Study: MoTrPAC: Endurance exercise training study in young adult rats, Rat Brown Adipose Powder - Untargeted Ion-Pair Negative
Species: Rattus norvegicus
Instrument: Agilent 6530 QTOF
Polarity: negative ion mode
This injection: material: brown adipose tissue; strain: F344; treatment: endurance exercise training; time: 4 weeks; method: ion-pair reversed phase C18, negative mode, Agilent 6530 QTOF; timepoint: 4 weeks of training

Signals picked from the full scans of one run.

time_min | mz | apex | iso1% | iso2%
15.88 | 578.348 | 2.4e3 | 45 | -
15.88 | 1122.996 | 2.1e3 | - | -
15.88 | 481.124 | 2.1e3 | - | -
15.88 | 62.988 | 1.9e3 | - | -
15.90 | 715.415 | 8.8e3 | 47 | 13
15.90 | 250.145 | 3.2e3 | - | -
15.90 | 800.394 | 2.2e3 | 51 | -
15.92 | 744.288 | 9.8e3 | 30 | -
15.92 | 829.265 | 6.9e3 | 32 | -
15.92 | 1054.350 | 6.6e3 | 53 | 22
15.92 | 914.242 | 5.3e3 | - | -
15.92 | 1169.178 | 3.2e3 | - | -
15.92 | 1084.200 | 2.9e3 | - | -
15.92 | 205.083 | 2.5e3 | - | -
15.92 | 313.169 | 2.3e3 | - | -
15.92 | 491.323 | 2.2e3 | - | -
15.92 | 765.558 | 1.9e3 | - | -
15.92 | 1076.334 | 1.9e3 | - | -
15.93 | 990.174 | 8.2e3 | - | -
15.93 | 489.355 | 4.7e3 | 33 | -
15.93 | 999.221 | 4.2e3 | - | -
15.93 | 390.226 | 4.1e3 | 32 | -
15.93 | 387.252 | 4.0e3 | - | -
15.93 | 161.094 | 3.1e3 | - | -
15.93 | 426.359 | 2.4e3 | - | -
15.95 | 970.671 | 7.3e3 | 52 | -
15.95 | 486.380 | 5.9e3 | 36 | -
15.95 | 1075.151 | 4.6e3 | - | -
15.95 | 1069.591 | 2.3e3 | - | -
15.97 | 543.307 | 7.7e3 | - | -
15.97 | 1173.628 | 7.6e3 | 63 | 25
15.97 | 983.607 | 6.8e3 | 62 | -
15.97 | 1075.713 | 5.2e3 | 67 | 28
15.97 | 828.612 | 4.0e3 | 68 | -
15.97 | 644.318 | 3.5e3 | - | -
15.97 | 500.264 | 2.6e3 | - | -
15.97 | 1097.695 | 2.1e3 | 54 | -
15.98 | 835.549 | 5.3e3 | 48 | -
15.98 | 647.291 | 3.8e3 | - | -
15.98 | 1085.678 | 2.2e3 | 35 | -
16.00 | 437.267 | 5.4e3 | 25 | -
16.00 | 749.359 | 5.1e3 | 43 | -
16.00 | 558.332 | 4.3e3 | 36 | 65
16.00 | 610.404 | 4.1e3 | - | -
16.00 | 752.332 | 4.0e3 | 43 | -
16.00 | 415.309 | 3.1e3 | - | -
16.00 | 848.549 | 2.8e3 | - | -
16.02 | 1190.719 | 7.0e3 | 73 | 31
16.02 | 1187.743 | 5.4e3 | 48 | 28
16.02 | 746.385 | 4.3e3 | 36 | -
16.02 | 606.378 | 2.5e3 | - | -
16.03 | 355.265 | 4.6e3 | - | -
16.03 | 523.327 | 2.9e3 | 44 | -
16.03 | 356.268 | 1.9e3 | - | -
16.03 | 820.518 | 1.9e3 | 62 | -
16.05 | 834.532 | 3.8e3 | - | -
16.07 | 863.574 | 9.7e3 | 53 | 17
16.07 | 434.170 | 2.5e3 | - | -
16.07 | 945.576 | 2.5e3 | - | -
16.07 | 837.309 | 1.8e3 | - | -
16.08 | 422.213 | 8.5e3 | 20 | -
16.08 | 419.240 | 6.3e3 | 21 | -
16.08 | 437.144 | 5.2e3 | 22 | 38
16.08 | 615.459 | 4.5e3 | 37 | -
16.08 | 425.188 | 3.6e3 | - | -
16.08 | 618.434 | 2.9e3 | - | -
16.08 | 1056.818 | 2.3e3 | - | -
16.08 | 948.550 | 2.2e3 | - | -
16.08 | 504.218 | 2.0e3 | - | -
16.10 | 549.342 | 4.0e3 | 49 | -
16.10 | 630.385 | 2.4e3 | 43 | 46
16.12 | 611.368 | 9.3e3 | - | -
16.12 | 608.394 | 6.5e3 | 39 | -
16.12 | 612.358 | 5.6e3 | - | -
16.12 | 1051.516 | 2.0e3 | 60 | -
16.13 | 410.286 | 3.5e3 | - | -
16.13 | 891.532 | 2.1e3 | - | -
16.15 | 492.319 | 5.3e3 | 37 | -
16.18 | 559.471 | 2.6e3 | - | -
16.18 | 732.453 | 2.3e3 | 41 | -
16.18 | 669.458 | 2.2e3 | - | -
16.20 | 635.501 | 7.3e3 | 40 | -
16.20 | 416.242 | 5.9e3 | 32 | -
16.20 | 413.268 | 4.9e3 | 23 | -
16.20 | 854.627 | 3.8e3 | 60 | -
16.20 | 537.489 | 3.5e3 | 41 | -
16.22 | 448.229 | 8.8e3 | 24 | -
16.22 | 445.255 | 5.3e3 | 34 | -
16.22 | 494.316 | 4.8e3 | - | -
16.22 | 451.204 | 4.5e3 | 21 | -
16.22 | 670.463 | 3.5e3 | - | -
16.22 | 667.488 | 3.2e3 | - | -
16.22 | 651.447 | 3.0e3 | 54 | -
16.22 | 886.609 | 2.4e3 | 40 | -
16.22 | 465.157 | 2.2e3 | - | -
16.22 | 889.588 | 2.2e3 | 60 | -
16.22 | 284.261 | 2.1e3 | - | -
16.23 | 463.160 | 4.6e3 | - | -
16.23 | 611.543 | 3.2e3 | 41 | -
16.23 | 460.186 | 2.0e3 | - | -
16.25 | 771.480 | 4.1e3 | 43 | -
16.27 | 684.345 | 4.2e3 | 34 | -
16.27 | 769.321 | 2.4e3 | - | -
16.28 | 804.225 | 3.4e3 | 31 | -
16.28 | 854.300 | 3.0e3 | - | -
16.28 | 974.178 | 2.6e3 | - | -
16.28 | 1024.254 | 2.0e3 | 34 | -
16.30 | 549.292 | 7.1e3 | 43 | -
16.30 | 634.270 | 6.3e3 | 27 | -
16.30 | 578.349 | 5.5e3 | 25 | 15
16.30 | 719.246 | 4.2e3 | - | -
16.30 | 889.203 | 3.2e3 | - | -
16.32 | 1059.155 | 2.4e3 | - | -
16.33 | 373.295 | 1.9e3 | - | -
16.35 | 569.357 | 4.5e3 | 36 | -
16.35 | 418.299 | 1.8e3 | - | -
16.37 | 130.944 | 4.2e3 | - | -
16.37 | 481.124 | 2.8e3 | - | -
16.37 | 875.538 | 1.9e3 | 63 | -
16.37 | 644.392 | 1.9e3 | - | -
16.38 | 316.921 | 5.2e3 | - | -
16.40 | 231.944 | 4.6e3 | - | -
16.40 | 494.313 | 4.4e3 | - | -
16.40 | 708.327 | 3.8e3 | - | -
16.40 | 391.289 | 2.8e3 | - | -
16.40 | 793.305 | 2.1e3 | - | -
16.40 | 933.537 | 1.8e3 | - | -
16.42 | 604.365 | 2.8e3 | - | -
16.42 | 506.243 | 2.0e3 | - | -
16.43 | 684.346 | 4.1e3 | 30 | -
16.43 | 443.249 | 3.8e3 | 40 | 21
16.43 | 444.317 | 3.3e3 | 42 | -
16.43 | 597.396 | 3.3e3 | 23 | -
16.43 | 939.278 | 2.7e3 | - | -
16.43 | 1024.255 | 2.3e3 | 72 | -
16.43 | 1124.210 | 2.2e3 | - | -
16.45 | 386.328 | 3.7e3 | 31 | -
16.45 | 854.300 | 3.4e3 | - | -
16.45 | 389.268 | 3.3e3 | - | -
16.45 | 392.242 | 3.1e3 | 29 | -
16.45 | 467.288 | 3.0e3 | - | -
16.45 | 769.323 | 2.8e3 | - | -
16.45 | 468.288 | 2.1e3 | - | -
16.47 | 1081.719 | 7.8e3 | - | -
16.47 | 746.497 | 2.1e3 | - | -
16.48 | 873.526 | 2.1e3 | 74 | -
16.48 | 496.315 | 2.0e3 | - | -
16.50 | 867.537 | 6.1e3 | - | -
16.50 | 848.561 | 5.0e3 | - | -
16.50 | 864.559 | 2.5e3 | - | -
16.50 | 357.281 | 2.1e3 | - | -
16.50 | 937.519 | 1.9e3 | - | -
16.52 | 1166.696 | 7.8e3 | - | -
16.52 | 853.546 | 2.2e3 | - | -
16.52 | 864.571 | 2.2e3 | 72 | -
16.52 | 417.325 | 2.1e3 | - | -
16.53 | 893.547 | 2.4e3 | - | -
16.53 | 351.253 | 2.0e3 | - | -
16.57 | 732.619 | 2.7e3 | - | -
16.58 | 772.513 | 4.8e3 | 54 | 25
16.58 | 685.489 | 1.8e3 | - | -
16.60 | 748.486 | 3.4e3 | 44 | -
16.60 | 568.396 | 2.1e3 | 41 | -
16.62 | 571.373 | 4.8e3 | 49 | -
16.62 | 459.330 | 3.6e3 | 38 | -
16.62 | 877.554 | 3.6e3 | 50 | -
16.62 | 716.458 | 2.1e3 | - | -
16.65 | 295.264 | 4.8e3 | - | -
16.65 | 572.313 | 3.1e3 | 46 | -
16.65 | 313.170 | 2.0e3 | - | -
16.65 | 495.303 | 1.9e3 | - | -
16.70 | 729.644 | 2.0e3 | - | -
16.72 | 1038.018 | 2.7e3 | 25 | -
16.72 | 495.139 | 1.9e3 | - | -
16.75 | 818.591 | 2.0e3 | - | -
16.75 | 382.131 | 1.9e3 | - | -
16.78 | 544.281 | 4.7e3 | 44 | 30
16.80 | 933.529 | 2.4e3 | - | -
16.80 | 415.326 | 2.2e3 | - | -
16.80 | 778.504 | 2.0e3 | 45 | -
16.82 | 847.567 | 3.8e3 | - | -
16.82 | 333.281 | 3.7e3 | 31 | -
16.83 | 721.314 | 9.7e3 | 36 | 9
16.83 | 806.291 | 7.0e3 | 42 | 10
16.83 | 891.270 | 6.9e3 | 35 | 11
16.83 | 1061.224 | 4.3e3 | 39 | -
16.83 | 976.247 | 4.0e3 | 48 | -
16.83 | 633.362 | 3.8e3 | 40 | -
16.83 | 1146.202 | 3.3e3 | 46 | -
16.83 | 767.518 | 2.5e3 | - | -
16.88 | 369.300 | 2.5e3 | - | -
16.88 | 796.517 | 2.4e3 | 55 | -
16.92 | 613.383 | 9.2e3 | - | -
16.92 | 610.407 | 4.1e3 | 41 | -
16.92 | 698.359 | 2.0e3 | - | -
16.93 | 577.374 | 8.8e3 | 45 | -
16.93 | 484.277 | 3.4e3 | 32 | -
16.93 | 662.353 | 2.8e3 | 42 | -
16.93 | 933.517 | 2.0e3 | - | -
16.93 | 789.546 | 1.9e3 | - | -
16.95 | 792.522 | 2.5e3 | - | -
16.95 | 747.330 | 2.3e3 | 44 | -
16.96 | 875.544 | 4.3e3 | 57 | -
16.96 | 494.329 | 2.1e3 | - | -
16.98 | 280.159 | 3.9e3 | - | -
17.00 | 989.506 | 1.9e3 | - | -
17.01 | 1105.468 | 5.4e3 | - | -
17.01 | 462.200 | 2.2e3 | - | -
17.05 | 671.520 | 6.2e3 | 42 | -
17.05 | 453.220 | 5.3e3 | 23 | -
17.05 | 613.559 | 4.4e3 | 49 | -
17.05 | 945.490 | 3.9e3 | - | -
17.05 | 674.497 | 3.7e3 | 46 | -
17.05 | 895.770 | 2.6e3 | - | -
17.05 | 770.499 | 2.5e3 | 46 | -
17.05 | 1030.467 | 2.4e3 | 39 | -
17.05 | 983.815 | 2.0e3 | 88 | -
17.05 | 756.507 | 1.9e3 | - | -
17.06 | 447.270 | 8.1e3 | 33 | -
17.06 | 465.176 | 6.2e3 | 25 | 46
17.06 | 532.247 | 2.9e3 | - | -
17.06 | 1018.479 | 1.9e3 | - | -
17.08 | 1011.858 | 3.7e3 | 73 | 37
17.10 | 1029.873 | 3.3e3 | 80 | 52
17.10 | 931.533 | 2.2e3 | - | -
17.13 | 572.313 | 3.7e3 | - | -
17.13 | 615.535 | 1.9e3 | 55 | -
17.15 | 793.534 | 3.0e3 | - | -
17.15 | 593.551 | 2.0e3 | - | -
17.16 | 394.258 | 7.2e3 | 29 | -
17.16 | 391.284 | 6.4e3 | - | -
17.16 | 977.912 | 4.9e3 | 68 | 34
17.16 | 668.404 | 3.1e3 | 49 | -
17.16 | 605.407 | 2.1e3 | - | -
17.18 | 62.991 | 2.2e3 | - | -
17.20 | 383.318 | 2.3e3 | - | -
17.20 | 833.565 | 2.2e3 | - | -
17.20 | 794.578 | 2.0e3 | - | -
17.20 | 928.538 | 1.9e3 | - | -
17.23 | 796.528 | 2.1e3 | - | -
17.26 | 945.489 | 9.2e3 | 41 | -
17.26 | 409.311 | 8.4e3 | 33 | -
17.26 | 1030.466 | 4.5e3 | 55 | -
17.26 | 1115.445 | 2.7e3 | 52 | -
17.28 | 446.332 | 4.3e3 | 41 | -
17.28 | 833.532 | 2.6e3 | - | -
17.30 | 684.397 | 7.8e3 | 43 | 22
17.30 | 606.380 | 7.5e3 | 36 | -
17.30 | 373.312 | 3.7e3 | - | -
17.30 | 1017.475 | 3.1e3 | - | -
17.30 | 706.378 | 1.9e3 | 52 | -
17.31 | 621.401 | 6.1e3 | 54 | 18
17.31 | 652.597 | 4.1e3 | - | -
17.31 | 814.554 | 2.2e3 | - | -
17.33 | 477.307 | 2.7e3 | 34 | -
17.33 | 1016.604 | 2.5e3 | - | -
17.35 | 817.531 | 3.1e3 | - | -
17.35 | 858.577 | 2.8e3 | - | -
17.35 | 746.615 | 2.8e3 | - | -
17.35 | 861.625 | 2.6e3 | - | -
17.36 | 472.347 | 8.9e3 | 35 | -
17.36 | 880.633 | 8.8e3 | - | -
17.36 | 805.566 | 2.7e3 | - | -
17.36 | 702.596 | 2.5e3 | - | -
17.36 | 744.603 | 2.2e3 | 63 | -
17.38 | 847.534 | 7.3e3 | - | -
17.38 | 819.632 | 3.0e3 | - | -
17.40 | 842.582 | 2.3e3 | - | -
17.40 | 941.609 | 1.9e3 | - | -
17.41 | 297.280 | 7.7e3 | 26 | -
17.43 | 879.573 | 6.9e3 | - | -
17.43 | 833.543 | 3.4e3 | - | -
17.46 | 839.486 | 6.5e3 | 63 | -
17.46 | 778.581 | 2.0e3 | - | -
